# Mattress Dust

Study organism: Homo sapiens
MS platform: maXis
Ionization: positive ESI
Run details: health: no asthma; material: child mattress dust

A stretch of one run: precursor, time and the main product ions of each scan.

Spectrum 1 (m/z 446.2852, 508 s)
[[446.2836,100];[333.1848,12];[443.7802,7];[443.2878,5];[177.1143,5];[377.2091,5];[221.1374,5];[133.0847,5];[437.2316,4];[438.2437,4]]

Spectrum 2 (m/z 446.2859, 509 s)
[[446.2859,100];[333.1912,9];[133.0862,7];[443.7774,6];[375.1987,5];[144.0762,5];[177.1115,4];[443.2749,4];[437.2393,4];[290.1572,3];[393.2095,3]]

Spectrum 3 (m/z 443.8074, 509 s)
[[177.1121,100];[289.1599,63];[144.0761,59];[133.0858,51];[421.2593,51];[333.1860,48];[377.2146,40];[173.0751,38];[437.2414,38];[441.3157,36]]

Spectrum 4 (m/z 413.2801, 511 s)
[[297.2770,100];[333.1841,5];[133.0875,5]]

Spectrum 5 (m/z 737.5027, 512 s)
[[737.5021,100]]

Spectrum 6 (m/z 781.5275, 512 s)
[[781.5269,100];[133.0873,3]]

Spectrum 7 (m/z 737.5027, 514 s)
[[737.5015,100]]

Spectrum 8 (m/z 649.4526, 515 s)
[[649.4532,100]]

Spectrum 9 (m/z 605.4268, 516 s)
[[605.4268,100]]

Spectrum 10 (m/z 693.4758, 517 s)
[[693.4746,100]]

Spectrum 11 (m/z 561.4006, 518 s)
[[561.4011,100]]

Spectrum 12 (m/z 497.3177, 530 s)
[[497.3174,100];[144.0778,10];[333.1888,8];[177.1121,7];[221.1356,5];[133.0858,4];[166.0897,4]]

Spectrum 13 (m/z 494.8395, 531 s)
[[377.2174,100];[133.0855,89];[333.1892,73];[177.1114,67];[419.2127,63];[421.2413,56];[188.1103,47];[463.2483,47]]

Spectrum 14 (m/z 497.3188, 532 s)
[[497.3172,100];[177.1142,8];[166.0890,7];[144.0723,6];[133.0890,5]]

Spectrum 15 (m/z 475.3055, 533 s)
[[473.3446,100];[475.3055,63];[282.2785,8];[144.0774,6];[333.1898,5];[472.7953,5];[473.2348,4];[221.1400,4]]

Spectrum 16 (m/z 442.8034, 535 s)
[[309.2788,100];[310.2812,22];[151.0968,7];[377.2095,6];[311.2887,6]]

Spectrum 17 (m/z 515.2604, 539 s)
[[515.2612,100];[142.9378,11];[395.3138,8];[435.2992,6]]

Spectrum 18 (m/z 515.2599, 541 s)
[[515.2601,100];[142.9376,8];[395.3102,5];[239.1494,4];[133.0855,4];[151.0996,4];[177.1128,4]]

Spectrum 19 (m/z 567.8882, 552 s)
[[133.0858,100];[177.1118,57];[166.0905,38];[377.2157,33];[210.1108,25];[144.0736,25]]

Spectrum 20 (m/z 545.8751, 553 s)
[[177.1100,100];[144.0745,90];[133.0861,52];[333.1873,51];[166.0884,45];[289.1641,43];[131.0682,33];[377.2191,32];[188.1046,28];[221.1372,25]]

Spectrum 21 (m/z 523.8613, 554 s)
[[133.0860,100];[177.1117,67];[377.2127,54];[144.0777,40];[421.2425,38];[333.1902,35];[289.1599,31];[443.3005,26];[166.0881,25];[429.2814,21];[221.1386,19];[419.2241,18]]

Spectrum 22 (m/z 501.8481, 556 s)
[[133.0842,100];[177.1115,96];[377.2124,73];[144.0767,68];[443.2986,51];[333.1868,51];[481.2557,47];[283.1758,41];[289.1583,40];[375.2020,35];[427.3111,34];[265.1551,33];[435.2083,31];[166.0900,30];[457.3158,30];[188.0989,27];[287.1475,24];[334.1826,23]]

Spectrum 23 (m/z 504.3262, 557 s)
[[504.3250,100];[144.0763,24];[133.0866,11];[333.1896,9];[502.3153,6];[419.2215,6];[377.2119,5];[427.2908,5];[331.1728,5];[289.1655,4];[188.1008,4];[501.8153,4];[501.3705,4];[479.2504,4]]

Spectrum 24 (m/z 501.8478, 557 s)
[[133.0848,100];[177.1137,63];[144.0764,60];[377.2172,56];[166.0929,52];[333.1824,42];[124.0777,29];[221.1355,27];[188.0987,27]]

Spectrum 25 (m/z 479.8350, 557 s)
[[177.1135,100];[133.0859,97];[333.1874,76];[166.0899,51];[377.2137,43];[419.2252,34];[375.1895,32];[421.2349,26];[124.0779,24];[437.2316,24];[221.1367,22];[443.2898,20]]

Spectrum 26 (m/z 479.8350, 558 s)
[[133.0858,100];[333.1852,99];[144.0776,68];[177.1118,63];[221.1412,47];[166.0917,46];[377.2136,42];[289.1560,39];[375.1945,33];[303.1423,32];[427.3010,28];[457.3099,27];[188.1023,25];[444.3042,25];[443.2930,25];[437.2331,22];[419.2252,22]]

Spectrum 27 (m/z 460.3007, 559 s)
[[460.2990,100];[133.0853,7];[333.1862,7];[144.0771,7];[377.2069,6];[221.1359,5];[375.1898,4]]

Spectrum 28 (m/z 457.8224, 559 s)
[[377.2132,100];[333.1891,88];[133.0864,80];[399.2706,59];[419.2215,53];[177.1130,45];[221.1367,40];[166.0881,36];[421.2342,34];[455.3398,32];[144.0746,31];[437.2332,31];[435.2193,30]]

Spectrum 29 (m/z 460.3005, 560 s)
[[460.2990,100];[177.1129,7];[144.0725,7];[333.1893,6];[133.0871,4];[377.2166,4];[437.2283,4];[347.1673,3];[419.2182,3]]

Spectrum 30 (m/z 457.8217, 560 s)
[[133.0873,100];[177.1104,58];[289.1599,41];[309.2775,39];[144.0782,38];[377.2186,38]]

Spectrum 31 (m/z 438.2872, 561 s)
[[438.2858,100];[435.7738,26];[133.0860,15]]

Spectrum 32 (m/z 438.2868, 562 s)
[[438.2849,100];[436.2801,9];[133.0852,8]]

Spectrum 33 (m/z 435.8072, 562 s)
[[277.0962,100]]

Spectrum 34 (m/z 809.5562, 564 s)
[[809.5563,100]]

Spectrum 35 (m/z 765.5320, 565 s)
[[765.5308,100];[177.1129,3]]

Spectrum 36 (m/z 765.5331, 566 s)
[[765.5320,100]]

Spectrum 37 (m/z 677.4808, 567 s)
[[677.4811,100];[166.0871,4]]

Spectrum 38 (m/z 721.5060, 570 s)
[[721.5042,100]]

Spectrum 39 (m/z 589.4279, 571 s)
[[589.4271,100]]

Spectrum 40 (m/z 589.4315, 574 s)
[[589.4313,100]]

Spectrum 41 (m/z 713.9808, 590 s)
[[133.0865,100];[166.0883,88];[177.1119,78];[144.0763,75];[221.1373,52];[377.2100,51];[188.1024,42];[463.2442,29];[210.1115,27];[471.3358,26];[333.1844,23];[421.2448,23]]

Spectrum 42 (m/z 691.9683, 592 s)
[[133.0867,100];[188.1020,83];[144.0767,70];[166.0918,61];[155.0990,35];[691.9602,34];[175.0949,32];[177.1122,30];[377.2134,30];[333.1864,28];[419.2253,25];[344.2631,24];[378.2262,24];[371.2360,23];[189.1068,22];[465.2465,22];[243.1499,21]]

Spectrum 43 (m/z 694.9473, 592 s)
[[694.9477,100];[692.4955,38];[691.4888,25];[333.1833,9];[188.1015,8];[144.0773,7];[166.0879,7];[177.1114,6];[377.2179,6];[210.1172,6];[419.2211,5];[375.1900,5]]

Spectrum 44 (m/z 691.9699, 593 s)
[[133.0851,100];[166.0914,92];[144.0786,87];[377.2130,74];[177.1103,71];[210.1122,59];[232.1263,57];[333.1878,57];[188.1039,42];[117.0923,37]]

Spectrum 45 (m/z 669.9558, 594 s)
[[177.1125,100];[377.2107,88];[133.0853,83];[166.0862,80];[144.0777,69];[188.1027,69];[333.1855,49];[221.1394,46];[102.0678,44];[199.1245,34];[567.2961,27];[210.1159,27];[175.0944,24];[111.1175,24];[265.1618,22]]

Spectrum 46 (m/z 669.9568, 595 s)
[[133.0857,100];[177.1126,86];[221.1366,69];[144.0751,48];[377.2113,43];[166.0908,36];[421.2449,34];[333.1902,31];[134.0911,29];[254.1440,23];[375.1963,23];[188.1032,23];[232.1299,21];[210.1139,21];[265.1689,20]]

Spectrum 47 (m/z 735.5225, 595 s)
[[735.5214,100]]

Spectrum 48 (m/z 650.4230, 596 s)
[[650.4211,100];[647.4695,34];[648.4718,24];[144.0774,5];[166.0892,4];[177.1117,3];[133.0852,3];[377.2216,3];[333.1880,3];[188.0986,3];[421.2397,2];[485.3427,1]]

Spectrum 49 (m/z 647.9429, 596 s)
[[133.0855,100];[177.1113,80];[166.0882,68];[144.0752,59];[377.2137,46];[221.1383,42];[333.1849,34];[210.1154,28];[188.1024,25];[595.3179,20];[399.2633,20];[645.3925,18];[102.0683,16];[199.0968,14]]

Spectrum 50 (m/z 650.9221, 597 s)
[[650.9222,100];[648.4747,73];[647.4709,56];[133.0851,9];[188.1035,8];[144.0772,7];[177.1093,7];[333.1782,6]]

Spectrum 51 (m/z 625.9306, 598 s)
[[177.1113,100];[144.0768,86];[133.0863,79];[166.0911,53];[333.1875,48];[221.1367,39];[377.2113,35];[188.1016,32];[441.3152,32];[419.2254,31];[155.0976,30];[117.0909,29];[283.2608,26];[471.3247,25];[331.1721,23];[421.2481,22];[378.2162,22];[265.1644,21]]

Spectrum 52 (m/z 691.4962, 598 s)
[[691.4950,100];[650.4340,2]]

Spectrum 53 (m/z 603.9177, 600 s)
[[133.0855,100];[177.1116,82];[144.0763,68];[166.0878,46];[221.1358,42];[333.1883,40];[421.2437,35];[377.2137,29];[463.2585,28];[102.0659,28];[188.1026,27];[313.3115,26];[529.3713,21];[419.2282,20];[441.3138,20];[413.2814,20];[289.1591,17];[179.1230,15]]

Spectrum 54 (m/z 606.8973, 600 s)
[[604.4464,100];[606.8967,64];[603.4439,62];[144.0794,5];[133.0855,4]]

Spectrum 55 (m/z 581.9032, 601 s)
[[133.0855,100];[144.0757,70];[177.1117,58];[333.1907,53];[283.2618,51];[221.1375,41];[188.1021,33];[166.0890,29];[199.1342,25];[377.2141,23];[569.3071,21];[311.2924,19];[199.0944,17];[421.2425,16];[265.1670,16];[441.3130,15];[507.2869,15];[210.1114,14]]

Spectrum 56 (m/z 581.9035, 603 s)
[[133.0857,100];[177.1093,100];[283.2596,82];[166.0872,66];[144.0768,64];[333.1875,43];[421.2369,36];[284.2644,32];[377.2107,27]]

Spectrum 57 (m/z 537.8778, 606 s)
[[133.0860,100];[177.1133,91];[144.0756,59];[377.2122,50];[221.1333,38];[333.1922,37];[166.0903,24];[199.1210,23];[525.2810,21];[378.2287,21];[283.2562,21];[463.2560,17];[419.2197,16];[397.3245,15]]

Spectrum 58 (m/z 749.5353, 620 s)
[[749.5364,100]]

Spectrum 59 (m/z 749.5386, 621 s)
[[749.5363,100]]

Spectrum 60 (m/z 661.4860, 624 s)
[[661.4850,100];[133.0850,1]]

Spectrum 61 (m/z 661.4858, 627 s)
[[661.4857,100]]

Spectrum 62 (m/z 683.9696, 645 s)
[[133.0843,100];[177.1136,60];[166.0890,57];[221.1393,43];[377.2123,36];[333.1865,33];[144.0757,26];[232.1268,26];[657.3643,23]]

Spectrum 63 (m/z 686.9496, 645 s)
[[686.9500,100];[144.0747,11];[177.1098,6];[133.0867,6];[188.1035,6]]

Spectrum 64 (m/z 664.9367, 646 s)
[[664.9365,100];[133.0852,10];[166.0906,7];[177.1096,6];[221.1361,6];[378.2118,5];[144.0782,5];[471.3262,4];[662.4645,4]]

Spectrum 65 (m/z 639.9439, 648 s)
[[166.0903,100];[133.0876,71];[144.0764,70];[177.1109,70];[333.1877,54];[377.2170,50];[419.2265,47];[210.1119,39]]

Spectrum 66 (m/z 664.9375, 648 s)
[[664.9365,100];[144.0782,10];[166.0876,8];[221.1351,5]]

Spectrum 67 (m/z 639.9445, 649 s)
[[177.1114,100];[133.0851,88];[166.0894,76];[377.2117,58];[144.0765,47];[188.1024,25];[265.1612,22];[146.0924,19];[421.2410,19];[543.3765,17];[333.1838,16];[465.2708,16]]

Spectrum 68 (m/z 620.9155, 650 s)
[[620.9105,100];[166.0853,7];[177.1100,7];[133.0880,6];[618.4612,6];[144.0735,5];[617.4484,5];[613.3440,5]]

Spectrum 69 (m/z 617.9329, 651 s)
[[133.0859,100];[177.1128,48];[615.4428,45];[144.0753,37];[166.0873,35];[377.2180,30];[333.1878,28];[569.3164,23];[221.1368,22];[117.0907,22];[613.3364,22];[188.0981,20];[421.2384,18];[457.3197,16];[419.2310,16];[479.2436,15];[134.0858,15];[469.3454,14]]

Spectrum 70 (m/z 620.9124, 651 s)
[[620.9091,100];[144.0785,8];[166.0899,8];[177.1102,6];[377.2112,5];[133.0838,4];[421.2378,4];[617.4484,4];[613.3364,4];[419.2278,4];[333.1792,3]]

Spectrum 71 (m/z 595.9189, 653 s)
[[166.0895,100];[177.1121,100];[144.0783,85];[133.0868,79];[377.2100,53];[421.2384,34];[569.3115,30];[221.1436,26];[178.1137,25];[463.2475,24];[499.3584,24];[188.1013,24];[419.2175,23]]

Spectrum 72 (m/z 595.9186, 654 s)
[[144.0763,100];[133.0867,90];[333.1888,60];[177.1091,58];[188.0989,46];[419.2353,34];[593.4258,33];[178.1135,32]]

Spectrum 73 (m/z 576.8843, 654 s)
[[576.8837,100];[177.1149,17];[133.0878,10];[377.2153,8];[166.0896,8];[188.1002,7];[569.3026,6]]

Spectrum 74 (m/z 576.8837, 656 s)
[[576.8862,100];[133.0873,16];[177.1116,7];[333.1868,6];[334.1930,6];[569.3079,5]]
